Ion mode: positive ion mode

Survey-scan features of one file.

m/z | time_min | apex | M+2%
666.098 | 4.08 | 2.4e1 | -
1187.233 | 4.08 | 2.1e1 | -
593.111 | 4.09 | 3.7e1 | -
728.213 | 4.09 | 2.3e1 | -
925.200 | 4.11 | 5.0e1 | -
1294.214 | 4.11 | 3.8e1 | -
733.058 | 4.11 | 3.6e1 | -
451.016 | 4.11 | 2.3e1 | -
788.225 | 4.11 | 2.3e1 | -
435.024 | 4.11 | 1.6e1 | -
612.172 | 4.12 | 3.9e1 | -
436.015 | 4.13 | 3.4e1 | -
186.957 | 4.13 | 3.0e1 | -
115.967 | 4.13 | 1.4e1 | -
592.252 | 4.14 | 2.2e1 | -
159.968 | 4.14 | 9.1e0 | -
471.095 | 4.14 | 4.6e1 | -
154.993 | 4.14 | 1.1e1 | -
111.986 | 4.17 | 2.0e1 | -
169.979 | 4.17 | 1.2e1 | -
691.993 | 4.17 | 1.0e1 | -
128.951 | 4.18 | 4.4e1 | -
1129.314 | 4.18 | 2.6e1 | -
619.079 | 4.19 | 5.0e1 | -
610.271 | 4.19 | 4.2e1 | -
1151.275 | 4.19 | 4.1e1 | -
592.114 | 4.19 | 3.8e1 | -
665.080 | 4.19 | 2.6e1 | -
303.145 | 4.19 | 2.6e1 | -
603.112 | 4.19 | 2.2e1 | -
581.162 | 4.19 | 2.1e1 | -
588.150 | 4.19 | 4.7e1 | -
551.142 | 4.19 | 3.3e1 | -
618.562 | 4.19 | 1.8e1 | -
143.963 | 4.20 | 1.0e1 | -
139.025 | 4.20 | 9.2e0 | -
114.974 | 4.23 | 1.1e1 | -
141.962 | 4.24 | 4.3e1 | -
757.222 | 4.24 | 1.3e1 | -
476.309 | 4.25 | 2.0e1 | -
112.961 | 4.25 | 1.2e1 | -
115.966 | 4.25 | 1.4e1 | -
182.969 | 4.25 | 1.1e1 | -
113.964 | 4.26 | 4.7e1 | -
610.274 | 4.26 | 3.8e1 | -
625.173 | 4.26 | 1.3e1 | -
114.971 | 4.26 | 1.1e1 | -
757.214 | 4.27 | 1.1e1 | -
111.985 | 4.28 | 2.4e1 | -
145.935 | 4.28 | 1.6e1 | -
100.507 | 4.29 | 9.1e0 | -
1211.309 | 4.30 | 4.4e1 | -
636.242 | 4.31 | 2.0e1 | -
946.670 | 4.31 | 1.2e1 | -
182.990 | 4.31 | 1.0e1 | -
633.129 | 4.32 | 2.6e1 | -
599.552 | 4.32 | 1.5e1 | -
611.163 | 4.33 | 4.5e1 | -
186.963 | 4.33 | 3.9e1 | -
117.936 | 4.33 | 1.0e1 | -
128.954 | 4.34 | 5.2e1 | -
159.964 | 4.34 | 1.0e1 | -
279.174 | 4.35 | 2.0e1 | -
610.282 | 4.36 | 1.3e1 | -
112.956 | 4.36 | 9.4e0 | -
186.960 | 4.36 | 3.8e1 | -
612.162 | 4.36 | 1.4e1 | -
110.021 | 4.38 | 1.9e1 | -
171.997 | 4.38 | 1.1e1 | -
536.233 | 4.40 | 3.1e1 | -
518.225 | 4.40 | 1.8e1 | -
147.046 | 4.41 | 2.7e1 | -
780.187 | 4.41 | 4.6e1 | -
566.161 | 4.41 | 3.0e1 | -
771.199 | 4.42 | 2.9e1 | -
812.115 | 4.42 | 2.8e1 | -
337.059 | 4.42 | 2.3e1 | -
665.084 | 4.43 | 2.6e1 | -
798.674 | 4.43 | 2.3e1 | -
825.159 | 4.43 | 1.1e1 | -
1465.301 | 4.44 | 4.5e1 | -
786.204 | 4.44 | 4.4e1 | -
1573.415 | 4.44 | 3.7e1 | -
843.139 | 4.44 | 3.0e1 | -
421.063 | 4.44 | 2.0e1 | -
1467.319 | 4.44 | 1.9e1 | -
1626.339 | 4.44 | 1.4e1 | -
629.187 | 4.45 | 5.1e1 | -
1302.258 | 4.45 | 4.7e1 | -
651.621 | 4.45 | 2.9e1 | -
128.952 | 4.47 | 5.2e1 | -
579.170 | 4.47 | 2.8e1 | -
111.985 | 4.47 | 2.0e1 | -
736.742 | 4.49 | 2.2e1 | -
249.116 | 4.49 | 1.3e1 | -
114.974 | 4.49 | 1.2e1 | -
593.157 | 4.52 | 3.8e1 | -
241.885 | 4.52 | 1.0e1 | -
536.223 | 4.52 | 3.6e1 | -
772.229 | 4.52 | 2.2e1 | -
169.981 | 4.52 | 1.6e1 | -
112.020 | 4.52 | 1.5e1 | -
158.001 | 4.52 | 1.3e1 | -
112.960 | 4.53 | 1.2e1 | -
654.137 | 4.53 | 1.2e1 | -
653.143 | 4.54 | 4.8e1 | -
564.360 | 4.55 | 2.4e1 | -
111.020 | 4.56 | 4.3e1 | -
715.149 | 4.56 | 3.9e1 | -
686.161 | 4.56 | 1.4e1 | -
682.137 | 4.57 | 2.4e1 | -
423.127 | 4.58 | 1.4e1 | -
609.175 | 4.59 | 2.0e1 | -
115.968 | 4.59 | 1.8e1 | -
758.203 | 4.60 | 5.1e1 | -
158.006 | 4.60 | 1.4e1 | -
141.962 | 4.61 | 4.9e1 | -
112.017 | 4.61 | 1.8e1 | -
186.959 | 4.62 | 4.7e1 | -
171.994 | 4.62 | 1.4e1 | -
756.334 | 4.63 | 1.5e1 | -
145.935 | 4.63 | 1.1e1 | -
112.960 | 4.63 | 1.1e1 | -
111.985 | 4.64 | 1.9e1 | -
348.181 | 4.64 | 1.3e1 | -
369.122 | 4.66 | 1.9e1 | -
137.061 | 4.67 | 2.2e1 | -
193.087 | 4.67 | 1.4e1 | -
609.184 | 4.69 | 2.9e1 | -
139.992 | 4.69 | 1.3e1 | -
100.510 | 4.69 | 1.3e1 | -
156.972 | 4.69 | 1.2e1 | -
153.021 | 4.69 | 9.1e0 | -
545.196 | 4.71 | 4.0e1 | -
313.145 | 4.71 | 3.5e1 | -
375.010 | 4.72 | 2.1e1 | -
111.981 | 4.73 | 2.6e1 | -
464.122 | 4.74 | 4.5e1 | -
169.982 | 4.74 | 1.4e1 | -
154.996 | 4.74 | 1.2e1 | -
831.232 | 4.76 | 2.4e1 | -
625.184 | 4.77 | 2.3e1 | -
158.004 | 4.77 | 1.5e1 | -
112.957 | 4.77 | 1.4e1 | -
344.258 | 4.78 | 1.4e1 | -
139.984 | 4.79 | 9.1e0 | -
111.984 | 4.79 | 2.8e1 | -
169.976 | 4.79 | 1.5e1 | -
115.965 | 4.80 | 1.5e1 | -
130.013 | 4.80 | 1.0e1 | -
236.939 | 4.80 | 1.0e1 | -
139.023 | 4.82 | 1.1e1 | -
154.990 | 4.83 | 1.6e1 | -
110.019 | 4.83 | 1.4e1 | -
156.972 | 4.85 | 1.3e1 | -
117.936 | 4.85 | 1.1e1 | -
679.100 | 4.85 | 3.4e1 | -
102.095 | 4.85 | 1.1e1 | -
1134.201 | 4.86 | 2.0e1 | -
209.151 | 4.86 | 1.9e1 | -
854.618 | 4.86 | 1.4e1 | -
774.519 | 4.87 | 2.4e1 | -
828.154 | 4.87 | 1.9e1 | -
159.966 | 4.87 | 1.1e1 | -
414.571 | 4.87 | 1.0e1 | -
813.167 | 4.88 | 3.3e1 | -
797.145 | 4.88 | 2.3e1 | -
812.667 | 4.88 | 2.0e1 | -
1104.182 | 4.88 | 1.1e1 | -
195.071 | 4.89 | 2.0e1 | -
746.985 | 4.89 | 1.3e1 | -
1595.345 | 4.90 | 5.0e1 | -
797.666 | 4.90 | 2.8e1 | -
1564.365 | 4.90 | 2.5e1 | -
414.063 | 4.90 | 1.3e1 | -
797.681 | 4.90 | 3.5e1 | -
413.069 | 4.90 | 3.2e1 | -
415.066 | 4.90 | 1.1e1 | -
171.993 | 4.91 | 1.5e1 | -
117.963 | 4.91 | 1.1e1 | -
547.127 | 4.92 | 1.7e1 | -
509.133 | 4.93 | 5.2e1 | -
625.176 | 4.93 | 2.8e1 | -
403.141 | 4.93 | 1.6e1 | -
154.995 | 4.93 | 1.3e1 | -
626.298 | 4.93 | 1.3e1 | -
607.179 | 4.93 | 9.6e0 | -
596.297 | 4.96 | 1.6e1 | -
207.066 | 4.96 | 3.4e1 | -
110.020 | 4.96 | 1.5e1 | -
141.960 | 4.97 | 4.4e1 | -
567.177 | 4.97 | 4.0e1 | -
112.960 | 4.97 | 1.1e1 | -
581.156 | 4.98 | 1.8e1 | -
579.179 | 4.99 | 2.7e1 | -
577.160 | 5.00 | 5.1e1 | -
186.958 | 5.00 | 3.8e1 | -
672.187 | 5.01 | 2.1e1 | -
159.962 | 5.01 | 1.1e1 | -
595.174 | 5.01 | 4.6e1 | -
